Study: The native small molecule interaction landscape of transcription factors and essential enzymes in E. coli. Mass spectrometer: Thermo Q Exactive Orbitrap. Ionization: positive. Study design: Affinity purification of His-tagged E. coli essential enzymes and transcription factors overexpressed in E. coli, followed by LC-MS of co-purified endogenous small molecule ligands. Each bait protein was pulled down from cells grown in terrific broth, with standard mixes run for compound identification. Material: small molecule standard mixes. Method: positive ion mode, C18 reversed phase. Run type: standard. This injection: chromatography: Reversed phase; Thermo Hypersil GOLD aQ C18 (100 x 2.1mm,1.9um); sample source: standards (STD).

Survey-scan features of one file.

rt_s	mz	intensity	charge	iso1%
264	279.194	5.5e4	-	-
264	259.131	5.3e4	-	-
264	183.175	3.3e4	-	-
264	243.196	3.1e4	-	-
264	257.211	2.8e4	-	-
264	409.063	2.7e4	-	-
264	229.144	1.9e4	-	-
265	282.207	1.2e5	1	22
265	470.212	1.0e5	1	30
265	415.190	8.8e4	-	-
265	318.281	8.4e4	-	-
265	180.139	6.4e4	-	-
265	243.136	5.2e4	-	-
265	228.139	4.1e4	-	-
265	306.280	4.0e4	-	-
265	193.131	2.5e4	-	-
265	405.302	2.2e4	-	-
265	313.181	2.1e4	-	-
265	354.243	2.1e4	-	-
266	281.173	1.7e5	-	-
266	273.206	1.6e5	-	-
266	362.327	1.5e5	1	23
266	318.301	1.2e5	1	21
266	310.202	1.2e5	-	-
266	209.190	1.1e5	1	15
266	191.180	8.9e4	-	-
266	363.251	8.5e4	-	-
266	287.222	8.1e4	-	-
266	272.259	6.5e4	-	-
266	254.248	4.2e4	-	-
266	365.231	2.9e4	-	-
266	241.180	2.7e4	-	-
266	310.238	2.0e4	-	-
266	409.258	2.0e4	-	-
267	406.353	2.0e5	1	23
267	263.094	1.1e5	-	-
267	430.889	1.0e5	-	-
267	221.190	8.2e4	-	-
267	432.886	7.3e4	-	-
267	428.892	5.3e4	-	-
267	173.154	4.1e4	-	-
267	620.365	3.9e4	-	-
267	231.138	2.7e4	-	-
267	239.111	2.7e4	-	-
267	187.148	2.1e4	-	-
267	485.813	1.8e4	-	-
267	206.988	1.8e4	-	-
269	450.379	2.0e5	1	27
269	494.406	1.3e5	-	-
269	287.114	6.2e4	-	-
269	318.207	3.4e4	-	-
269	299.201	2.7e4	-	-
269	261.147	2.4e4	-	-
269	229.180	2.3e4	-	-
269	269.194	1.9e4	-	-
270	225.043	1.3e5	-	-
270	244.264	9.0e4	-	-
270	241.038	6.2e4	-	-
270	247.206	6.0e4	-	-
270	227.022	5.9e4	-	-
270	212.238	5.3e4	-	-
270	538.432	5.2e4	-	-
270	239.059	4.5e4	-	-
270	224.063	4.4e4	-	-
270	282.884	3.1e4	-	-
270	289.180	2.7e4	-	-
270	206.191	2.2e4	-	-
270	289.217	1.8e4	-	-
271	277.120	2.1e5	1	18
271	367.210	1.2e5	-	-
271	209.133	7.4e4	-	-
271	327.217	6.8e4	-	-
271	309.058	3.2e4	-	-
271	398.223	3.2e4	-	-
271	210.157	3.1e4	-	-
271	345.227	2.8e4	-	-
271	301.059	2.7e4	-	-
271	343.304	1.8e4	-	-
272	327.078	1.9e5	-	-
272	443.184	1.5e5	-	-
272	291.195	8.1e4	-	-
272	179.089	8.1e4	-	-
272	239.071	5.4e4	-	-
272	303.232	2.2e4	-	-
272	341.233	1.9e4	-	-
273	174.128	2.3e5	1	12
273	161.096	1.7e5	-	-
273	203.107	1.7e5	-	-
273	299.162	1.2e5	-	-
273	427.118	1.2e5	1	28
273	415.189	8.7e4	-	-
273	263.164	7.3e4	-	-
273	186.185	5.3e4	-	-
273	259.169	3.9e4	-	-
273	273.149	2.6e4	-	-
273	189.128	2.5e4	-	-
273	331.189	2.3e4	-	-
273	292.227	2.3e4	-	-
273	453.860	2.1e4	-	-
273	363.216	2.0e4	-	-
273	371.228	1.9e4	-	-
274	296.222	1.9e5	1	24
274	288.290	1.0e5	-	-
274	301.178	7.6e4	-	-
274	217.156	6.7e4	-	-
274	311.221	5.1e4	-	-
274	315.232	4.3e4	-	-
274	400.202	4.3e4	-	-
274	417.140	2.6e4	-	-
274	275.201	2.3e4	-	-
275	189.095	1.1e5	-	-
275	263.094	1.0e5	-	-
275	393.120	1.0e5	-	-
275	319.079	7.3e4	-	-
275	257.151	7.2e4	-	-
275	270.316	5.7e4	-	-
275	243.127	5.6e4	-	-
275	298.274	4.7e4	-	-
275	391.014	4.5e4	-	-
275	338.267	4.1e4	-	-
275	353.105	3.9e4	-	-
275	419.063	3.8e4	-	-
275	316.285	2.8e4	-	-
275	186.222	2.7e4	-	-
275	467.876	2.3e4	-	-
275	350.288	2.2e4	-	-
276	275.114	2.1e5	-	-
276	323.098	1.7e5	-	-
276	290.118	1.6e5	-	-
276	263.073	1.6e5	-	-
276	305.087	1.6e5	-	-
276	286.180	1.5e5	-	-
276	305.105	1.3e5	-	-
276	261.137	1.2e5	-	-
276	297.034	9.9e4	-	-
276	213.146	8.8e4	-	-
276	318.113	8.5e4	-	-
276	281.106	8.4e4	-	-
276	383.247	8.4e4	-	-
276	295.122	7.9e4	-	-
276	305.068	7.8e4	-	-
276	218.154	7.8e4	-	-
276	308.128	7.7e4	1	29
276	263.171	7.2e4	-	-
276	276.112	7.1e4	-	-
276	304.134	7.1e4	-	-
276	332.129	6.8e4	-	-
276	299.134	6.5e4	-	-
276	306.065	6.1e4	-	-
276	337.114	6.1e4	-	-
276	273.079	5.9e4	-	-
276	335.221	5.7e4	-	-
276	279.175	4.7e4	-	-
276	383.101	3.3e4	-	-
276	336.106	3.3e4	-	-
276	161.133	2.7e4	-	-
277	317.173	8.3e4	-	-
277	200.237	5.0e4	-	-
277	294.243	2.9e4	-	-
277	322.184	2.3e4	-	-
277	268.199	2.2e4	-	-
278	327.253	8.6e4	-	-
278	271.167	3.7e4	-	-
278	493.281	3.5e4	-	-
278	399.154	3.0e4	-	-
278	393.262	2.7e4	-	-
278	351.091	2.1e4	-	-
279	343.296	1.5e5	-	-
279	240.232	1.4e5	-	-
279	167.034	8.0e4	-	-
279	219.138	7.3e4	-	-
279	367.247	4.0e4	-	-
279	333.205	3.9e4	-	-
281	214.253	1.1e5	-	-
281	455.385	9.4e4	-	-
281	278.248	2.5e4	-	-
282	366.262	5.2e4	-	-
282	326.269	4.7e4	-	-
282	180.984	2.2e4	-	-
283	182.154	5.4e4	-	-
283	207.102	2.4e4	-	-
283	361.201	2.3e4	-	-
283	249.149	2.3e4	-	-
283	341.233	1.8e4	-	-
284	288.254	1.3e5	-	-
284	455.068	8.1e4	-	-
284	163.076	5.3e4	-	-
284	365.136	4.6e4	-	-
284	232.170	3.8e4	-	-
284	372.233	3.7e4	-	-
284	259.115	1.8e4	-	-
285	447.040	8.2e4	-	-
285	449.036	5.8e4	-	-
285	431.156	5.6e4	-	-
285	445.040	5.3e4	-	-
285	317.211	4.1e4	-	-
285	287.164	3.0e4	-	-
285	457.068	2.7e4	-	-
285	235.083	2.5e4	-	-
285	371.162	2.0e4	-	-
286	291.230	5.6e4	-	-
286	207.175	4.7e4	-	-
286	417.140	3.5e4	-	-
286	632.307	3.2e4	-	-
286	270.251	2.7e4	-	-
286	381.263	2.2e4	-	-
286	313.184	2.2e4	-	-
286	197.190	1.9e4	-	-
287	289.253	8.4e4	-	-
287	274.184	8.4e4	-	-
287	267.172	7.6e4	-	-
287	223.097	6.9e4	-	-
287	347.256	5.6e4	-	-
287	335.166	4.6e4	-	-
287	271.242	4.0e4	-	-
287	289.154	3.1e4	-	-
287	228.196	2.2e4	-	-
287	245.154	2.1e4	-	-
287	193.970	2.0e4	-	-
288	335.126	1.5e5	-	-
288	313.144	1.3e5	-	-
288	277.050	1.1e5	-	-
288	221.154	1.0e5	-	-
288	228.269	7.7e4	-	-
288	310.201	7.4e4	-	-
288	279.066	3.8e4	-	-
288	261.222	3.7e4	-	-
288	299.032	3.2e4	-	-
288	375.217	2.5e4	-	-
288	357.147	2.3e4	-	-
289	181.159	8.1e4	-	-
289	362.927	3.8e4	-	-
289	158.964	3.1e4	-	-
289	323.240	3.0e4	-	-
289	193.131	2.5e4	-	-
289	336.290	2.1e4	-	-
289	198.186	1.8e4	-	-
289	256.960	1.7e4	-	-
291	163.039	2.1e5	-	-
291	191.086	1.9e5	-	-
291	304.300	1.9e5	1	24
291	150.027	1.6e5	-	-
291	181.050	1.2e5	-	-
291	406.108	5.8e4	-	-
291	579.294	5.5e4	-	-
291	420.088	4.5e4	-	-
291	324.217	4.5e4	-	-
291	363.112	4.4e4	-	-
291	263.201	4.1e4	-	-
291	358.222	2.8e4	-	-
291	285.168	2.6e4	-	-
291	283.209	2.2e4	-	-
291	185.118	2.1e4	-	-
291	345.299	1.9e4	-	-
292	315.196	1.4e5	-	-
292	355.267	8.1e4	1	27
292	383.205	7.1e4	-	-
292	239.095	4.3e4	-	-
292	361.223	4.3e4	-	-
292	353.251	4.1e4	-	-
292	336.252	3.1e4	-	-
292	385.294	2.5e4	-	-
292	241.199	1.8e4	-	-
293	285.243	2.2e5	1	18
293	271.227	2.1e5	1	20
293	296.259	1.9e5	-	-
293	233.154	1.3e5	-	-
293	337.256	7.3e4	-	-
293	318.241	5.7e4	1	33
293	301.238	5.7e4	-	-
293	315.253	4.7e4	-	-
293	217.195	2.8e4	-	-
293	273.091	2.5e4	-	-
293	289.217	2.3e4	-	-
293	165.164	1.7e4	-	-
294	280.264	2.3e5	1	19
294	273.185	6.7e4	-	-
294	225.222	5.5e4	-	-
294	203.143	2.7e4	-	-
294	379.284	2.2e4	-	-
294	312.290	2.1e4	-	-
294	261.149	2.0e4	-	-
294	295.929	1.9e4	-	-
294	352.283	1.7e4	-	-
295	297.083	2.1e5	-	-
295	219.175	1.5e5	-	-
295	372.275	1.1e5	1	22
295	411.094	7.5e4	-	-
295	281.051	6.2e4	-	-
295	394.257	6.1e4	-	-
295	300.061	5.1e4	-	-
295	299.163	4.9e4	-	-
295	313.078	4.4e4	-	-
295	298.082	4.2e4	-	-
295	177.164	4.1e4	-	-
295	320.257	3.7e4	-	-
295	301.059	3.2e4	-	-
295	326.269	2.9e4	-	-
295	395.260	2.8e4	-	-
295	239.059	2.7e4	-	-
295	163.061	2.4e4	-	-
295	189.164	2.2e4	-	-
295	314.278	1.7e4	-	-
296	395.241	9.4e4	-	-
296	399.251	7.8e4	-	-
296	355.249	4.9e4	-	-
296	373.259	3.6e4	-	-
296	181.071	3.0e4	-	-
296	282.884	2.7e4	-	-
296	256.235	2.5e4	-	-
296	349.274	2.1e4	-	-
296	373.098	2.1e4	-	-
296	211.096	2.0e4	-	-
297	271.191	2.0e4	-	-
297	257.194	1.8e4	-	-
298	244.227	3.1e4	-	-
298	447.167	3.1e4	-	-
298	377.268	2.5e4	-	-
298	301.179	1.9e4	-	-
299	206.167	1.8e5	-	-
299	349.182	7.2e4	-	-
299	347.256	5.3e4	-	-
299	379.247	2.7e4	-	-
299	371.162	2.7e4	-	-
299	344.228	2.4e4	-	-
299	411.273	2.0e4	-	-
299	296.230	1.9e4	-	-
301	289.253	9.0e4	-	-
301	519.145	5.1e4	-	-
301	339.289	4.4e4	-	-
301	300.290	2.4e4	-	-
301	357.265	2.2e4	-	-
302	257.211	4.7e4	-	-
302	297.205	3.7e4	-	-
302	346.331	2.4e4	-	-
302	346.313	2.2e4	-	-
303	310.238	1.6e5	1	29
303	181.086	9.6e4	-	-
303	399.164	4.6e4	-	-
303	221.103	2.4e4	-	-
304	339.215	1.1e5	-	-
304	311.111	2.4e4	-	-
304	358.285	2.2e4	-	-
304	259.116	1.9e4	-	-
305	257.151	1.3e5	-	-
305	252.196	8.0e4	-	-
305	247.227	5.3e4	-	-
305	395.278	2.7e4	-	-
305	254.220	2.2e4	-	-
306	189.095	8.4e4	-	-
306	604.386	7.6e4	-	-
306	357.299	2.2e4	-	-
306	255.214	1.9e4	-	-
306	283.190	1.7e4	-	-
307	243.138	1.5e5	-	-
307	298.347	8.1e4	-	-
307	214.217	4.7e4	-	-
307	307.225	4.4e4	-	-
307	265.120	3.7e4	-	-
307	233.190	2.6e4	-	-
307	305.210	2.4e4	-	-
307	329.269	2.1e4	-	-
307	299.240	1.9e4	-	-
307	388.255	1.8e4	-	-
307	251.092	1.7e4	-	-
308	258.243	1.8e5	-	-
308	287.222	1.7e5	-	-
308	304.248	1.2e5	-	-
308	387.147	8.5e4	-	-
308	259.169	4.0e4	-	-
308	217.159	2.8e4	-	-
308	293.230	1.9e4	-	-
308	270.251	1.7e4	-	-
309	358.196	1.1e5	-	-
309	340.210	7.7e4	1	34
309	226.159	5.9e4	-	-
309	448.291	3.1e4	-	-
309	409.257	2.6e4	-	-
309	369.264	2.3e4	-	-
311	403.233	2.2e5	1	19
311	282.279	1.9e5	1	19
311	329.160	1.1e5	-	-
311	235.206	7.1e4	-	-
311	361.222	4.2e4	-	-
311	280.235	3.0e4	-	-
311	298.246	2.2e4	-	-
311	185.081	2.0e4	-	-
311	257.248	1.9e4	-	-
312	738.443	1.8e5	1	42
312	437.226	5.5e4	-	-
312	409.294	2.4e4	-	-
313	289.252	6.9e4	-	-
313	271.209	2.0e4	-	-
315	337.133	6.3e4	-	-
315	495.171	4.7e4	-	-
315	219.087	3.6e4	-	-
315	495.117	3.5e4	-	-
315	390.285	3.4e4	-	-
315	226.098	3.3e4	-	-
315	329.211	2.8e4	-	-
